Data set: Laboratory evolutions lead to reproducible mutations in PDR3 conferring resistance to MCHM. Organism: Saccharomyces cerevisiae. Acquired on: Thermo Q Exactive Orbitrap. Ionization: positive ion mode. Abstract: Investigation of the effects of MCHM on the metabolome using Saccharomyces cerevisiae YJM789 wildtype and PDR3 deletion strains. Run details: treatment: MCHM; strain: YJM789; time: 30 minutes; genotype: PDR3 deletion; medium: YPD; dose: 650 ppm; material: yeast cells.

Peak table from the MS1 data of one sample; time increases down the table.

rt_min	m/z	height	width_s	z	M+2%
3.86	169.998	2.5e5	32	-	-
3.86	118.526	2.0e5	36	-	-
3.86	251.960	1.9e5	31	-	-
3.86	474.478	1.3e5	9	-	-
3.86	170.470	1.1e5	14	-	-
3.86	178.071	8.9e4	14	-	-
3.86	170.575	8.6e4	11	-	-
3.86	194.022	8.5e4	6	-	-
3.86	115.964	8.1e4	6	-	-
3.86	115.059	6.7e4	10	-	-
3.88	190.993	6.7e5	43	-	-
3.88	130.967	4.1e5	42	-	-
3.88	162.046	3.1e5	34	-	-
3.88	307.412	2.2e5	4	-	-
3.88	90.092	2.1e5	47	-	-
3.88	251.950	1.8e5	34	-	-
3.88	315.407	1.6e5	6	-	-
3.88	190.999	1.6e5	28	-	-
3.88	129.536	1.5e5	19	-	-
3.88	202.510	1.4e5	18	-	-
3.88	122.082	1.3e5	35	-	-
3.88	474.227	1.1e5	6	-	-
3.88	253.141	1.1e5	19	-	-
3.88	409.546	1.1e5	5	-	-
3.88	217.999	1.1e5	24	-	-
3.88	253.953	9.5e4	15	-	-
3.88	196.155	9.2e4	33	-	-
3.88	136.076	9.0e4	37	-	-
3.88	193.504	8.6e4	3	-	-
3.89	233.175	1.4e6	99	-	-
3.89	218.994	5.2e5	31	-	-
3.89	110.025	2.7e5	14	-	-
3.89	110.024	2.3e5	16	-	-
3.89	243.018	2.3e5	30	-	-
3.89	276.897	1.5e5	14	-	-
3.89	253.963	1.5e5	32	-	-
3.89	260.996	1.4e5	33	-	-
3.89	125.083	1.2e5	38	-	-
3.89	279.007	1.2e5	29	-	-
3.89	328.915	1.2e5	36	-	-
3.89	209.999	1.0e5	14	-	-
3.89	96.961	1.0e5	10	-	-
3.89	217.004	9.6e4	18	-	-
3.89	120.081	8.9e4	17	-	-
3.89	141.114	8.5e4	11	-	-
3.89	160.061	8.1e4	20	-	-
3.90	102.038	2.7e5	4	-	-
3.90	209.946	1.8e5	30	-	-
3.90	292.285	1.1e5	20	-	-
3.90	199.996	1.1e5	8	-	-
3.90	297.242	7.5e4	28	-	-
3.92	178.123	6.2e5	48	-	-
3.92	205.017	8.5e4	23	-	-
3.92	214.152	6.7e4	14	-	-
3.93	62.038	5.2e5	105	-	-
3.93	354.717	3.1e5	4	2	-
3.93	61.048	1.8e5	13	-	-
3.93	248.148	1.5e5	25	-	-
3.93	155.082	1.5e5	39	-	-
3.93	126.055	1.4e5	52	-	-
3.93	204.087	6.7e4	14	-	-
3.94	547.400	9.2e5	22	1	7
3.94	194.118	4.7e5	43	-	-
3.94	342.190	2.0e5	4	-	-
3.94	362.703	1.1e5	5	-	-
3.94	75.056	9.5e4	34	-	-
3.94	138.092	9.4e4	11	-	-
3.94	143.034	8.7e4	17	-	-
3.94	227.128	8.1e4	37	-	-
3.94	142.087	8.1e4	16	-	-
3.94	117.066	8.1e4	22	-	-
3.94	569.381	7.9e4	3	-	-
3.94	141.066	6.5e4	14	-	-
3.94	127.051	5.8e4	21	-	-
3.96	62.044	7.4e5	111	-	-
3.96	104.071	1.2e5	47	-	-
3.96	120.056	7.0e4	32	-	-
3.96	681.483	6.9e4	26	-	-
3.97	83.072	2.2e5	6	-	-
3.97	103.070	2.1e5	34	-	-
3.97	234.132	8.1e4	6	-	-
3.98	101.072	1.5e6	6	-	-
3.98	200.201	6.7e4	12	-	-
3.98	163.133	6.5e4	14	-	-
3.98	129.074	6.3e4	9	-	-
3.98	85.085	6.1e4	21	-	-
3.98	61.027	5.6e4	11	-	-
4.00	83.039	1.4e5	6	-	-
4.00	158.118	8.0e4	23	-	-
4.00	118.050	7.1e4	11	-	-
4.00	236.173	5.7e4	10	-	-
4.00	183.965	5.4e4	8	-	-
4.01	130.050	1.2e6	3	1	-
4.01	103.064	7.4e4	22	-	-
4.01	375.238	6.6e4	20	-	-
4.01	167.107	6.2e4	20	-	-
4.02	97.077	3.1e5	28	-	-
4.02	172.153	7.8e4	58	-	-
4.02	369.189	4.9e4	10	-	-
4.04	84.058	1.5e6	27	1	-
4.04	171.077	1.6e5	28	-	-
4.04	142.939	7.1e4	17	-	-
4.04	245.137	6.2e4	26	-	-
4.04	140.046	5.6e4	6	-	-
4.04	537.536	5.2e4	27	-	-
4.04	95.025	4.2e4	5	-	-
4.05	391.284	2.5e5	84	-	-
4.05	174.076	8.7e4	6	-	-
4.05	182.082	7.5e4	21	-	-
4.05	149.064	6.7e4	17	-	-
4.05	565.567	5.6e4	17	-	-
4.05	231.084	5.1e4	9	-	-
4.05	143.155	5.0e4	3	-	-
4.05	157.061	4.9e4	7	-	-
4.05	286.165	4.8e4	10	-	-
4.05	290.196	4.5e4	10	-	-
4.06	83.058	1.0e6	9	-	-
4.06	275.258	1.9e5	22	-	-
4.06	191.164	6.8e4	19	-	-
4.06	523.325	6.3e4	15	-	-
4.06	269.211	5.9e4	14	-	-
4.06	227.201	5.0e4	9	-	-
4.06	183.138	4.9e4	3	-	-
4.09	446.254	6.7e4	34	-	-
4.09	154.061	4.0e4	7	-	-
4.10	332.194	9.2e4	63	-	-
4.10	403.233	7.3e4	30	-	-
4.10	271.227	5.9e4	16	-	-
4.10	197.154	5.0e4	18	-	-
4.12	89.060	5.8e4	30	-	-
4.12	257.138	4.4e4	7	-	-
4.13	60.047	6.0e4	6	-	-
4.14	83.071	2.8e5	7	-	-
4.14	369.352	2.4e5	10	-	-
4.14	345.154	8.6e4	9	-	-
4.14	211.133	7.7e4	54	-	-
4.14	269.176	6.6e4	36	-	-
4.14	151.112	5.6e4	8	-	-
4.16	373.186	3.5e5	10	1	-
4.16	303.144	1.8e5	9	-	-
4.16	285.133	1.4e5	10	-	-
4.16	241.144	5.6e4	22	-	-
4.16	284.295	5.4e4	7	-	-
4.16	384.347	4.2e4	6	-	-
4.17	195.102	7.0e4	19	-	-
4.17	199.170	6.5e4	21	-	-
4.17	283.175	5.0e4	9	-	-
4.17	711.392	4.5e4	5	-	-
4.17	255.232	4.3e4	8	-	-
4.18	233.079	6.9e4	14	-	-
4.18	57.071	6.2e4	14	-	-
4.18	305.137	5.5e4	17	-	-
4.18	369.226	5.2e4	14	-	-
4.18	322.186	5.0e4	10	-	-
4.18	330.228	3.9e4	6	-	-
4.20	279.159	8.7e4	43	-	-
4.20	303.290	6.6e4	19	-	-
4.20	169.123	5.4e4	15	-	-
4.20	129.128	5.4e4	16	-	-
4.20	98.097	5.3e4	11	-	-
4.21	195.138	6.8e4	26	-	-
4.22	247.177	6.6e4	14	-	-
4.24	125.096	5.2e4	12	-	-
4.25	114.074	8.6e4	17	-	-
4.26	60.046	1.2e5	6	-	-
4.28	119.085	5.4e4	6	-	-
4.28	398.239	5.3e4	6	-	-
4.28	506.296	5.0e4	10	-	-
4.29	265.112	2.5e5	28	-	-
4.29	110.522	1.7e5	8	-	-
4.29	158.041	9.0e4	31	-	-
4.29	312.239	6.8e4	13	-	-
4.29	157.097	5.6e4	25	-	-
4.29	209.154	5.3e4	10	-	-
4.29	151.112	4.1e4	9	-	-
4.30	229.166	3.9e5	19	-	-
4.30	221.186	2.4e5	18	-	-
4.30	61.049	1.7e5	32	-	-
4.30	89.072	8.1e4	49	-	-
4.30	344.207	5.3e4	18	-	-
4.30	392.301	5.2e4	7	-	-
4.30	711.392	5.1e4	5	-	-
4.30	424.254	4.5e4	6	-	-
4.32	707.440	4.9e4	10	-	-
4.33	270.192	5.1e4	9	-	-
4.34	258.110	8.2e4	28	-	-
4.34	162.113	7.0e4	40	-	-
4.34	235.119	6.1e4	23	-	-
4.34	122.072	4.7e4	14	-	-
4.34	223.118	4.3e4	6	-	-
4.36	111.081	6.2e4	26	-	-
4.36	267.160	5.7e4	17	-	-
4.37	133.106	6.1e4	21	-	-
4.40	115.087	6.3e4	10	-	-
4.40	119.061	5.5e4	16	-	-
4.41	119.086	5.7e4	6	-	-
4.41	167.107	4.9e4	8	-	-
4.41	59.050	4.6e4	8	-	-
4.42	118.091	4.8e4	6	-	-
4.45	421.262	5.6e4	39	-	-
4.45	57.071	5.6e4	15	-	-
4.46	340.197	6.3e4	36	-	-
4.48	322.186	6.1e4	13	-	-
4.48	344.243	6.0e4	34	-	-
4.49	681.484	5.5e4	6	-	-
4.50	139.112	6.4e4	57	-	-
4.50	291.253	5.7e4	34	-	-
4.52	314.269	5.1e4	11	-	-
4.52	537.536	5.1e4	10	-	-
4.53	469.393	6.0e4	9	-	-
4.53	267.160	5.9e4	10	-	-
4.53	504.317	5.7e4	13	-	-
4.53	352.306	5.3e4	5	-	-
4.53	209.139	5.1e4	10	-	-
4.54	138.055	7.4e4	46	-	-
4.54	195.088	7.2e4	27	-	-
4.54	734.469	5.6e4	14	-	-
4.54	95.025	4.8e4	7	-	-
4.56	124.087	1.0e5	27	-	-
4.56	410.239	7.5e4	35	-	-
4.56	453.168	6.2e4	3	-	-
4.56	421.317	5.2e4	17	-	-
4.56	392.301	5.2e4	16	-	-
4.56	57.070	4.9e4	24	-	-
4.56	155.118	4.8e4	12	-	-
4.56	396.333	4.7e4	14	-	-
4.57	460.290	7.7e4	43	-	-
4.60	376.358	5.4e4	10	-	-
4.60	145.097	5.4e4	14	-	-
4.61	223.118	5.6e4	8	-	-
4.61	408.296	5.2e4	3	-	-
4.64	111.081	5.5e4	6	-	-
4.65	286.202	4.7e4	9	-	-
4.68	408.223	6.2e4	38	-	-
4.68	101.068	5.5e4	3	-	-
4.69	328.197	5.9e4	27	-	-
4.69	249.206	5.1e4	7	-	-
4.70	89.507	7.5e4	6	-	-
4.70	384.347	6.4e4	37	-	-
4.72	262.180	8.0e4	18	-	-
4.72	244.227	6.3e4	15	-	-
4.72	520.312	5.4e4	8	-	-
4.73	480.281	6.4e4	8	-	-
4.74	358.223	6.4e4	32	-	-
4.74	356.192	6.0e4	6	-	-
4.74	603.466	5.9e4	16	-	-
4.74	209.139	5.3e4	4	-	-
4.76	227.128	6.6e4	19	-	-
4.76	289.238	6.5e4	44	-	-
4.76	209.103	5.8e4	5	-	-
4.76	116.082	5.6e4	10	-	-
4.76	379.325	5.6e4	16	-	-
4.76	57.070	5.2e4	5	-	-
4.77	506.297	6.3e4	22	-	-
4.77	338.317	5.8e4	14	-	-
4.77	506.333	5.6e4	8	-	-
4.78	124.040	6.0e4	6	-	-
4.80	195.088	6.8e4	10	-	-
4.80	400.218	5.7e4	8	-	-
4.81	421.262	5.7e4	8	-	-
4.81	330.191	5.6e4	5	-	-
4.81	57.071	5.0e4	11	-	-
4.81	430.280	4.9e4	6	-	-
4.82	61.049	1.3e5	5	-	-
4.82	119.086	6.9e4	30	-	-
4.82	145.979	6.3e4	9	-	-
4.82	267.160	5.3e4	12	-	-
4.84	226.180	5.2e4	6	-	-
4.85	159.124	6.0e4	19	-	-
4.88	61.042	2.0e5	6	-	-
